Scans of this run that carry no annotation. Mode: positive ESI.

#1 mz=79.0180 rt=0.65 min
56.9641 (4)
60.9863 (4)
61.0098 (14)
62.9906 (10)
63.9979 (100)
65.9654 (4)
68.0078 (5)
68.0154 (4)
72.9373 (6)
79.0219 (67)

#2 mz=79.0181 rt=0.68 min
56.9655 (4)
60.0444 (5)
60.9737 (24)
61.0105 (31)
61.9742 (6)
62.9896 (10)
63.9975 (100)
64.9965 (7)
65.9650 (52)
69.9865 (7)
72.9379 (6)

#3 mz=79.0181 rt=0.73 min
56.9663 (5)
59.9721 (5)
60.9742 (12)
60.9864 (17)
61.0106 (10)
62.9710 (5)
62.9896 (26)
63.9979 (100)
64.0311 (5)
65.9647 (13)
65.9934 (16)
66.0186 (4)
72.9373 (10)
79.0213 (58)

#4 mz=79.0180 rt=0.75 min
56.9632 (6)
60.9747 (7)
60.9862 (4)
61.0098 (10)
62.0180 (6)
63.9978 (100)
79.0206 (52)

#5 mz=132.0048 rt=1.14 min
56.9647 (14)
60.9862 (26)
62.9820 (38)
78.9970 (33)
80.9928 (100)
84.9597 (26)
88.0145 (36)
88.9931 (12)
90.9883 (18)
97.0071 (14)
99.0032 (73)
104.0083 (13)
108.9879 (18)
118.9836 (14)

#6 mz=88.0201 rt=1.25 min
55.9337 (4)
56.9646 (4)
62.9827 (12)
68.0487 (4)
70.0130 (6)
70.0650 (100)
72.9370 (18)
73.9561 (5)
78.9838 (6)
78.9979 (4)
81.9380 (4)
81.9600 (5)
82.9804 (4)
86.0581 (4)

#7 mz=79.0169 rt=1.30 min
56.9653 (5)
60.9737 (8)
61.0106 (6)
62.9824 (7)
63.9975 (100)
65.9648 (12)
65.9951 (8)
66.0175 (7)

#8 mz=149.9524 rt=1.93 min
66.0188 (46)
68.9822 (100)
80.9929 (17)
82.0140 (38)
86.9928 (77)
88.0133 (22)
96.9882 (15)
99.0036 (17)
104.0088 (36)
105.0027 (18)
110.0091 (13)
110.0595 (15)
122.0198 (29)
128.0195 (11)

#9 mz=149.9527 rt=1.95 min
64.9360 (13)
66.0190 (39)
68.9821 (100)
80.9931 (18)
82.0137 (51)
86.9928 (83)
88.0141 (32)
96.9881 (15)
99.0030 (14)
100.0242 (28)
105.0033 (16)
107.9591 (13)
110.0087 (41)
128.0193 (16)

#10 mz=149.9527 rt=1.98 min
64.9362 (38)
66.0189 (43)
68.9821 (100)
69.9836 (22)
82.0141 (23)
86.9924 (66)
96.9889 (24)
100.0247 (19)
105.0034 (34)
105.9631 (23)
107.9603 (20)
110.0085 (39)
122.0191 (14)
128.0199 (29)

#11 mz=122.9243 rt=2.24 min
57.0320 (5)
64.9259 (5)
71.0122 (5)
78.0331 (15)
78.9340 (7)
80.0492 (10)
80.9917 (5)
81.0461 (5)
83.0595 (5)
84.9596 (100)
92.0475 (4)
93.0525 (17)
96.0797 (5)
121.0521 (6)

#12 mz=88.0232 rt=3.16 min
55.9359 (4)
56.9646 (24)
60.9866 (6)
62.9823 (6)
68.0499 (4)
70.0651 (100)
71.0488 (10)
72.0436 (7)
72.9369 (20)
78.9977 (8)
81.9363 (9)
82.0144 (6)
82.9802 (19)
84.9603 (7)

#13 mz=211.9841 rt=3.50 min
58.9601 (5)
70.0649 (17)
84.9598 (100)
86.0954 (6)
99.9876 (5)
114.0920 (5)
114.9720 (6)
119.9503 (4)
124.9671 (6)
140.9599 (9)
143.9950 (5)
158.9710 (8)
176.9805 (7)
186.9648 (8)

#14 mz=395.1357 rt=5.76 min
188.0712 (34)
248.0474 (7)
261.0553 (5)
265.0733 (25)
266.0775 (5)
267.0702 (3)
267.1318 (15)
268.0734 (5)
293.0675 (8)
321.0612 (4)
347.1169 (3)
377.1240 (6)
380.1233 (3)
395.1370 (100)

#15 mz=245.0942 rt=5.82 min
70.0652 (5)
120.0813 (4)
131.0017 (6)
146.0596 (6)
149.0126 (6)
183.0546 (3)
185.0712 (44)
186.0753 (4)
188.0719 (8)
201.0661 (3)
209.0712 (25)
210.0742 (3)
227.0815 (100)
228.0842 (16)

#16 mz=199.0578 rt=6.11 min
55.9344 (9)
106.9923 (16)
110.0092 (7)
114.9716 (40)
117.9345 (7)
124.9672 (11)
125.0028 (7)
135.9451 (8)
140.9596 (6)
158.9704 (6)
174.9721 (6)
176.9801 (21)
181.0764 (100)
182.0785 (14)

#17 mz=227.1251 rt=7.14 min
91.0528 (4)
114.9723 (11)
117.9346 (4)
118.9425 (8)
119.9522 (5)
141.9591 (4)
145.9309 (4)
146.0594 (3)
163.9405 (8)
181.9517 (4)
183.0919 (100)
184.0982 (9)
188.0714 (5)
211.0873 (14)

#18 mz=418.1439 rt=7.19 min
139.0845 (6)
196.0957 (8)
197.1004 (2)
213.0650 (2)
267.1324 (12)
268.1405 (2)
288.0820 (19)
289.0827 (3)
316.0765 (5)
332.0820 (10)
333.0912 (15)
344.0716 (4)
400.1323 (5)
418.1450 (100)

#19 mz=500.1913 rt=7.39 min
191.0854 (7)
257.0274 (15)
275.0910 (10)
299.0742 (5)
303.1379 (53)
304.1413 (9)
317.0851 (20)
318.0876 (3)
331.1171 (23)
332.1172 (4)
335.0958 (9)
340.1223 (100)
341.1224 (15)
359.0957 (11)

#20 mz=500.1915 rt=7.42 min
191.0855 (8)
257.0275 (18)
275.0910 (9)
299.0744 (5)
303.1380 (59)
304.1414 (10)
317.0851 (22)
331.1171 (21)
332.1170 (3)
335.0954 (12)
340.1223 (100)
341.1230 (16)
342.1205 (3)
359.0956 (14)

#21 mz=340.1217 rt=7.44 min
191.0854 (31)
213.0676 (34)
215.0165 (13)
257.0274 (41)
269.0592 (13)
275.0380 (9)
287.0747 (11)
299.0744 (19)
303.1380 (100)
304.1411 (15)
317.0851 (54)
318.0878 (9)
325.1200 (32)
335.0957 (27)

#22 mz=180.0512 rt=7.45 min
56.9647 (36)
61.0103 (30)
83.9758 (36)
102.0377 (23)
109.9917 (43)
111.0111 (22)
113.9636 (31)
121.0659 (25)
129.0227 (53)
147.0328 (31)
149.0744 (37)
157.9948 (33)
169.9961 (100)
176.0070 (26)

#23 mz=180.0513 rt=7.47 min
83.9754 (42)
97.9689 (100)
113.9637 (23)
121.0645 (35)
122.0198 (23)
129.0220 (30)
132.0047 (20)
140.9604 (22)
149.0751 (27)
157.9944 (20)
158.9698 (24)
159.0340 (26)
169.9955 (67)
176.9804 (26)

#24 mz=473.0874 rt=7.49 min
187.0211 (11)
197.0050 (10)
233.0279 (11)
257.0278 (100)
258.0308 (22)
275.0377 (16)
287.0748 (13)
299.0737 (14)
301.1085 (11)
303.1387 (12)
317.0844 (97)
318.0886 (14)
335.0968 (66)
359.0956 (19)

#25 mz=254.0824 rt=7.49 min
181.0771 (5)
193.0765 (55)
194.0806 (7)
195.0925 (20)
209.1117 (5)
211.0869 (100)
212.0899 (9)
215.0165 (4)
221.0721 (28)
234.9532 (5)
236.2013 (7)
237.1029 (4)
238.0974 (9)
254.0820 (19)

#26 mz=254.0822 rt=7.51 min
81.0698 (5)
84.9600 (3)
95.0859 (3)
193.0765 (45)
195.0922 (12)
207.0920 (3)
211.0872 (100)
212.0918 (13)
221.0719 (22)
236.2005 (5)
237.1032 (3)
237.2059 (4)
238.0977 (8)
254.0830 (10)

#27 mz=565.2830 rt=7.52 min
197.0078 (1)
257.0269 (8)
275.0392 (2)
317.0843 (6)
335.0965 (8)
336.0986 (1)
341.0868 (1)
343.1297 (3)
359.0952 (14)
360.0999 (3)
361.0865 (1)
377.1067 (3)
473.0895 (5)
565.2844 (100)

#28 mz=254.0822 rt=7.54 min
130.0638 (2)
193.0769 (40)
194.0790 (3)
195.0918 (8)
211.0872 (100)
212.0908 (12)
221.0711 (18)
222.0747 (2)
234.9529 (2)
237.1034 (3)
238.0982 (9)
254.0829 (6)

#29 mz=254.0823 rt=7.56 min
81.0701 (3)
193.0764 (41)
194.0807 (4)
195.0923 (3)
211.0871 (100)
212.0912 (13)
221.0716 (15)
222.0748 (4)
237.1024 (3)
238.0981 (9)
239.1006 (2)
254.0838 (5)

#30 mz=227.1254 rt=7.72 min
114.9720 (7)
163.9411 (9)
169.0755 (5)
181.0763 (58)
182.0816 (12)
183.0909 (8)
184.0873 (13)
199.0870 (100)
200.0900 (14)
209.0716 (5)
211.0871 (10)
213.1035 (5)
225.1035 (4)
227.1255 (27)

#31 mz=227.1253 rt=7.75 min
114.9709 (9)
119.9511 (13)
163.9422 (8)
169.0780 (7)
181.0764 (65)
182.0822 (15)
184.0871 (57)
193.0775 (12)
199.0869 (100)
200.0904 (20)
211.0884 (30)
213.1030 (10)
225.1034 (8)
227.1261 (63)

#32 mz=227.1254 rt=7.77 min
119.9515 (8)
145.9306 (6)
163.9412 (10)
169.0787 (7)
181.0760 (36)
182.0826 (11)
183.0914 (8)
184.0872 (100)
193.0769 (10)
199.0872 (54)
200.0912 (9)
211.0874 (27)
225.1031 (12)
227.1268 (44)

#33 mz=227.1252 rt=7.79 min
114.9710 (6)
119.9513 (4)
131.0014 (4)
163.9402 (7)
169.0767 (6)
181.0768 (11)
182.0823 (6)
184.0872 (100)
193.0752 (7)
199.0878 (21)
211.0870 (18)
213.1018 (3)
225.1018 (7)
227.1254 (22)

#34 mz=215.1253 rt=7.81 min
84.9597 (23)
131.0020 (6)
140.0497 (3)
167.0603 (23)
168.0634 (5)
185.0713 (100)
186.0745 (19)
195.0568 (3)
195.0921 (13)
196.0967 (3)
197.0716 (4)
213.0660 (13)
215.1262 (4)

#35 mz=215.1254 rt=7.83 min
84.9598 (24)
95.0853 (3)
131.0014 (3)
149.0132 (3)
167.0608 (21)
168.0634 (3)
185.0712 (100)
186.0742 (18)
195.0567 (7)
195.0922 (28)
196.0951 (6)
197.0723 (4)
213.0667 (11)
215.1258 (4)

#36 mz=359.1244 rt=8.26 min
188.0682 (1)
215.0815 (1)
229.0623 (21)
230.0678 (2)
231.0580 (1)
231.0761 (2)
239.0464 (3)
257.0572 (3)
267.1309 (3)
285.0525 (7)
311.1015 (1)
341.1153 (9)
342.1171 (1)
359.1250 (100)

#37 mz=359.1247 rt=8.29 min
207.0181 (1)
211.1451 (1)
212.0348 (1)
229.0621 (21)
230.0644 (2)
231.0766 (3)
257.0580 (3)
267.1342 (2)
272.0959 (1)
285.0527 (8)
311.1061 (1)
341.1146 (10)
342.1163 (3)
359.1252 (100)

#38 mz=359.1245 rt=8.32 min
212.1444 (1)
229.0622 (21)
230.0654 (3)
231.0738 (1)
239.0467 (3)
257.0571 (3)
267.1314 (3)
285.0512 (6)
297.1303 (2)
315.1433 (2)
333.2480 (1)
341.1158 (10)
342.1194 (1)
359.1252 (100)

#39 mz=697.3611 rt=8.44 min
89.0616 (1)
119.8501 (3)
133.0864 (2)
158.0629 (1)
189.0719 (1)
244.1115 (1)
280.1074 (1)
370.8835 (1)
377.1693 (1)
395.0672 (1)
398.8147 (1)
558.7996 (1)
583.0498 (1)
697.3623 (100)

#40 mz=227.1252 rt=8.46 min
97.9694 (13)
114.9721 (27)
118.9426 (16)
119.9507 (15)
163.9406 (24)
169.0762 (73)
170.0607 (16)
184.0882 (17)
197.0711 (100)
198.0752 (12)
209.1071 (28)
211.0865 (55)
215.0823 (61)
227.1253 (30)

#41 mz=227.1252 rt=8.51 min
114.9714 (19)
115.0374 (9)
119.9498 (10)
145.9292 (9)
163.9403 (10)
169.0766 (35)
184.0883 (21)
185.0712 (14)
197.0704 (32)
209.1076 (100)
210.1120 (9)
211.0868 (32)
215.0816 (37)
227.1253 (85)

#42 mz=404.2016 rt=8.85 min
69.0324 (33)
89.0592 (55)
111.0439 (22)
188.0710 (64)
217.0982 (45)
241.0952 (26)
255.0759 (27)
261.1283 (27)
275.1753 (38)
305.1185 (29)
315.2401 (23)
333.2489 (30)
347.1662 (28)
402.1439 (100)

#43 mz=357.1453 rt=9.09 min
130.0655 (8)
186.0721 (4)
213.0320 (3)
215.0663 (3)
227.0831 (21)
231.0456 (5)
233.0775 (2)
237.0678 (3)
255.0781 (4)
283.0742 (9)
312.1152 (9)
315.0396 (3)
339.1337 (12)
357.1463 (100)

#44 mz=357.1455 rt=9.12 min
130.0665 (8)
188.0706 (4)
197.0691 (3)
213.0340 (4)
227.0829 (27)
231.0455 (6)
237.0653 (3)
255.0768 (5)
283.0736 (7)
312.1118 (10)
315.0403 (3)
317.0864 (3)
339.1336 (9)
357.1459 (100)

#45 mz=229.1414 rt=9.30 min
97.9693 (9)
114.9721 (15)
118.9427 (8)
119.9505 (8)
131.0013 (7)
144.0439 (9)
145.9298 (7)
169.0762 (7)
186.0544 (7)
193.0772 (18)
211.0869 (100)
212.0906 (12)
214.0505 (35)
229.1418 (24)

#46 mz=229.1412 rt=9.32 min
114.9717 (9)
119.9512 (10)
130.0656 (6)
145.9290 (13)
153.0398 (6)
169.0758 (5)
181.0768 (6)
186.0550 (6)
193.0766 (22)
211.0873 (100)
212.0900 (22)
214.0504 (12)
227.1209 (6)
229.1415 (24)

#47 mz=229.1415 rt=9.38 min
114.9723 (11)
118.0658 (6)
118.9433 (7)
119.9502 (11)
131.0022 (5)
145.9314 (8)
163.9384 (5)
169.0764 (5)
185.0708 (7)
193.0766 (15)
211.0873 (100)
212.0900 (16)
227.1210 (7)
229.1411 (20)

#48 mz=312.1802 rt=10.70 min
118.0858 (5)
130.0646 (4)
131.0020 (3)
144.0803 (4)
147.0814 (12)
181.0752 (5)
182.0840 (54)
183.0878 (8)
185.0716 (4)
191.1072 (100)
192.1103 (16)
197.1077 (7)
251.0826 (4)
286.1345 (4)

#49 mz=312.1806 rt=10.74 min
88.0758 (3)
118.0861 (5)
130.0653 (3)
147.0811 (14)
181.0777 (4)
182.0843 (62)
183.0879 (9)
191.1072 (100)
192.1102 (14)
197.1077 (6)
251.0802 (2)
270.1021 (4)
272.1174 (3)
288.9276 (3)

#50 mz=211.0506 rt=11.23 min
81.0700 (3)
84.9595 (30)
120.0443 (2)
130.0647 (4)
133.0660 (2)
167.0607 (7)
169.0765 (26)
170.0797 (4)
183.0553 (5)
185.0712 (19)
192.0687 (6)
193.0768 (100)
194.0800 (15)
195.0898 (4)

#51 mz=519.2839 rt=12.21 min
98.9753 (15)
116.9860 (9)
181.0536 (28)
199.0645 (31)
217.0754 (25)
235.0857 (14)
241.0754 (24)
257.1426 (23)
259.0860 (99)
260.0893 (11)
277.0966 (100)
278.1000 (13)
317.1636 (15)
335.1741 (9)

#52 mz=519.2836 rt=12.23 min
98.9755 (21)
181.0542 (23)
199.0648 (26)
217.0750 (26)
235.0860 (14)
241.0751 (29)
257.1433 (19)
259.0859 (96)
260.0897 (11)
275.1541 (9)
277.0965 (100)
278.0996 (12)
317.1646 (12)
335.1758 (7)

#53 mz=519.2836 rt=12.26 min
98.9754 (20)
181.0540 (22)
199.0642 (20)
217.0759 (23)
235.0852 (12)
241.0750 (24)
257.1426 (14)
259.0859 (80)
260.0893 (10)
275.1534 (6)
277.0963 (100)
278.1000 (9)
299.1541 (7)
317.1633 (10)

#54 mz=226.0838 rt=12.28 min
131.0020 (6)
169.0759 (4)
184.0994 (4)
185.0710 (11)
193.0764 (20)
199.1235 (6)
200.1313 (6)
209.0712 (3)
211.0870 (100)

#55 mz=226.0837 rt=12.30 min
131.0009 (4)
169.0759 (4)
184.1005 (7)
185.0712 (8)
193.0764 (22)
199.1229 (6)
200.1317 (7)
211.0869 (100)

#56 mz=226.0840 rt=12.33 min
130.0661 (2)
169.0762 (4)
184.0993 (6)
185.0707 (6)
193.0768 (18)
199.1247 (5)
200.1308 (4)
211.0870 (100)
212.0906 (3)

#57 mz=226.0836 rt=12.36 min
114.9717 (2)
130.0651 (2)
169.0766 (3)
184.1003 (8)
185.0713 (4)
193.0763 (19)
199.1238 (3)
200.1312 (2)
211.0870 (100)

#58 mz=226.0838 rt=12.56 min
130.0654 (11)
131.0693 (2)
132.0804 (2)
169.0765 (4)
184.0993 (3)
185.0701 (3)
193.0766 (22)
211.0871 (100)

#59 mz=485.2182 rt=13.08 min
146.0600 (9)
188.0712 (51)
189.0745 (12)
252.1498 (100)
253.1531 (21)
254.1658 (8)
280.1449 (7)
298.1555 (62)
299.1578 (13)
356.1604 (6)
439.2146 (33)
440.2165 (11)
443.2076 (7)
485.2196 (20)

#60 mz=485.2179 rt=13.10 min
146.0596 (8)
188.0707 (44)
189.0736 (5)
252.1498 (100)
253.1540 (16)
254.1653 (5)
280.1453 (6)
298.1557 (66)
299.1590 (11)
310.1548 (6)
439.2136 (44)
440.2184 (11)
443.2102 (4)
485.2191 (24)

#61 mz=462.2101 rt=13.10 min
184.0763 (16)
188.0709 (18)
211.0878 (24)
229.0981 (20)
255.0770 (14)
259.1448 (17)
344.1499 (13)
346.1206 (17)
368.8878 (14)
370.8836 (46)
375.1918 (100)
376.1974 (20)
388.8927 (15)
431.1517 (54)

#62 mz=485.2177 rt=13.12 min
146.0607 (8)
188.0713 (45)
189.0743 (7)
252.1502 (100)
253.1537 (18)
254.1652 (5)
280.1451 (5)
298.1555 (72)
299.1590 (11)
356.1615 (5)
439.2134 (45)
440.2155 (13)
443.2093 (4)
485.2188 (22)

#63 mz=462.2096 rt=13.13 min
130.0645 (11)
183.0913 (14)
188.0711 (17)
211.0877 (27)
229.0975 (12)
235.0869 (19)
255.0774 (13)
331.0965 (11)
370.8835 (20)
375.1917 (100)
376.1975 (15)
388.8922 (15)
431.1507 (35)
462.2132 (11)

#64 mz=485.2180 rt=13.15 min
146.0610 (9)
188.0713 (46)
189.0747 (5)
252.1502 (100)
253.1526 (17)
254.1645 (5)
280.1440 (7)
298.1554 (69)
299.1588 (14)
393.1440 (5)
439.2137 (39)
440.2175 (11)
443.2087 (5)
485.2186 (23)

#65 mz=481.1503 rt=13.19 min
188.0711 (23)
252.1502 (41)
298.1555 (33)
390.1238 (52)
391.1277 (16)
392.1402 (100)
393.1433 (23)
394.1461 (5)
402.1258 (10)
418.1424 (6)
419.1501 (19)
420.1539 (7)
439.2133 (19)
440.2159 (5)

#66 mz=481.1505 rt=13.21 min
188.0707 (22)
252.1499 (33)
298.1557 (25)
364.1444 (5)
390.1250 (56)
391.1280 (16)
392.1400 (100)
393.1426 (23)
402.1238 (14)
403.1287 (6)
418.1435 (5)
419.1509 (18)
420.1548 (6)
439.2125 (14)

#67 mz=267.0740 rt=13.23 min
131.0018 (6)
149.0135 (5)
197.0696 (6)
197.1079 (47)
198.1110 (4)
211.1229 (5)
225.0674 (11)
226.1469 (100)
227.1498 (9)
243.0766 (34)
250.2157 (5)
251.1534 (4)
253.1219 (4)
265.1706 (5)

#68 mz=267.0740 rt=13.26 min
95.0860 (3)
131.0018 (4)
197.0706 (8)
197.1080 (43)
198.1112 (5)
210.1045 (3)
211.1234 (6)
225.0653 (6)
225.1404 (3)
226.1467 (100)
227.1503 (9)
229.0612 (4)
243.0765 (19)
253.1231 (5)

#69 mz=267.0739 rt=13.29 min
71.0856 (5)
131.0019 (8)
135.0304 (3)
196.1117 (4)
197.0725 (5)
197.1074 (36)
198.1138 (6)
225.0672 (7)
226.1469 (100)
227.1159 (4)
227.1508 (11)
229.0603 (4)
243.0762 (22)
253.1231 (4)

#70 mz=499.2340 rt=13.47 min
125.1077 (27)
130.0652 (4)
144.0802 (6)
146.0606 (11)
188.0709 (56)
189.0739 (6)
211.1182 (4)
310.1594 (4)
312.1149 (6)
312.1708 (100)
313.1743 (22)
316.1669 (10)
370.1775 (5)
499.2351 (15)

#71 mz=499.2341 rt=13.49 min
125.1076 (20)
130.0659 (4)
146.0608 (8)
188.0706 (54)
189.0739 (7)
213.0663 (8)
215.0818 (7)
253.1336 (4)
296.1202 (6)
312.1129 (24)
312.1710 (100)
313.1739 (14)
316.1665 (13)
499.2339 (20)

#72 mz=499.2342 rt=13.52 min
125.1075 (38)
146.0599 (7)
188.0711 (65)
189.0739 (11)
211.1226 (6)
215.0835 (10)
229.0606 (5)
253.1338 (8)
312.1129 (42)
312.1711 (100)
313.1166 (7)
313.1739 (17)
316.1665 (17)
499.2347 (23)

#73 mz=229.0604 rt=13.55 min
169.0766 (4)
181.0761 (3)
185.0712 (2)
188.0348 (5)
193.0765 (17)
194.0798 (2)
202.0500 (8)
209.0710 (4)
211.0869 (100)
212.0903 (16)
214.0864 (3)
227.0818 (8)

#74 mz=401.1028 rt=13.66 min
345.1143 (1)
372.1009 (1)
373.1090 (11)
374.1123 (3)
401.1039 (100)

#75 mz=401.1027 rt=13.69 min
345.1135 (1)
372.1011 (1)
373.1090 (11)
374.1122 (3)
401.1038 (100)

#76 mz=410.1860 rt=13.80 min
118.0657 (2)
146.0611 (9)
188.0710 (28)
189.0746 (2)
211.0867 (2)
223.1236 (100)
224.1250 (19)
227.0810 (3)
280.1465 (2)
281.1284 (3)
410.1879 (3)

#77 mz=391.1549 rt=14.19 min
146.0606 (2)
185.1059 (2)
188.0709 (5)
211.0866 (6)
223.0874 (100)
224.0908 (15)
225.0927 (2)
389.1775 (17)
391.1556 (3)

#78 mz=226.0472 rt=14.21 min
169.0762 (4)
181.0768 (2)
185.0711 (3)
193.0764 (20)
209.0713 (6)
211.0871 (100)
212.0906 (3)

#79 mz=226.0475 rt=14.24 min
169.0765 (4)
181.0765 (3)
185.0716 (2)
193.0763 (19)
209.0713 (5)
211.0871 (100)
212.0902 (3)

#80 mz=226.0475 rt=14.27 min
169.0763 (4)
185.0712 (3)
193.0762 (17)
209.0715 (5)
211.0870 (100)
212.0905 (3)

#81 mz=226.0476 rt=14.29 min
169.0768 (3)
185.0720 (3)
193.0765 (17)
209.0715 (5)
211.0872 (100)
212.0912 (2)

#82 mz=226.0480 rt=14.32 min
169.0764 (3)
181.0767 (2)
185.0717 (3)
193.0764 (18)
209.0714 (6)
211.0871 (100)
212.0903 (3)

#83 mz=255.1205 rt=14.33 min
137.0574 (11)
181.0762 (24)
182.0790 (2)
185.0712 (2)
209.0713 (44)
210.0737 (6)
227.0823 (100)
228.0848 (17)
229.0886 (3)
237.0662 (3)

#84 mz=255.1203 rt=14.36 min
111.0054 (2)
137.0576 (17)
181.0765 (21)
182.0795 (3)
209.0714 (49)
210.0750 (6)
227.0822 (100)
228.0862 (17)
237.0659 (4)

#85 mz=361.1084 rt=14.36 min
146.0603 (2)
178.1596 (11)
188.0709 (6)
236.1643 (1)
271.0882 (1)
361.1090 (100)

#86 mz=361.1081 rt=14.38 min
146.0608 (1)
178.1596 (10)
188.0714 (4)
236.1651 (1)
333.1135 (1)
361.1090 (100)

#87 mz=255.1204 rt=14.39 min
111.0054 (6)
137.0579 (30)
181.0764 (21)
182.0600 (2)
182.0802 (3)
209.0712 (76)
210.0756 (7)
227.0823 (100)
228.0848 (18)
237.0667 (4)

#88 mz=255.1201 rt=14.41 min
111.0062 (7)
134.0705 (2)
137.0573 (31)
181.0762 (23)
209.0717 (80)
210.0743 (11)
227.0821 (100)
228.0857 (16)
237.0673 (5)

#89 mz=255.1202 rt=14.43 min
111.0055 (10)
134.0702 (3)
137.0576 (42)
138.0618 (2)
181.0766 (20)
182.0790 (3)
209.0714 (77)
210.0745 (11)
227.0821 (100)
228.0852 (16)

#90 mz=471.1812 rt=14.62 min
130.0663 (2)
146.0603 (6)
188.0713 (15)
189.0735 (3)
227.0883 (3)
284.1187 (100)
285.1222 (21)
286.1259 (4)
342.1258 (3)
471.1824 (10)

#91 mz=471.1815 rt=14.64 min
146.0607 (5)
188.0709 (18)
189.0752 (2)
227.0901 (3)
267.1219 (3)
284.1189 (100)
285.1220 (19)
286.1247 (3)
342.1237 (2)
471.1822 (9)

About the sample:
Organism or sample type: Pseudomonas fluorescens
Mass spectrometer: maXis
Preparation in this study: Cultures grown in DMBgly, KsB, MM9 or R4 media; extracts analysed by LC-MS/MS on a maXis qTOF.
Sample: strain: Pf0-1 LK194 Gac+; medium: DMBgly
Title: Dataset Creation from GNPS Molcular Networking - Pseudomonas, streptomycetes, and Nocardia spp.
Tags: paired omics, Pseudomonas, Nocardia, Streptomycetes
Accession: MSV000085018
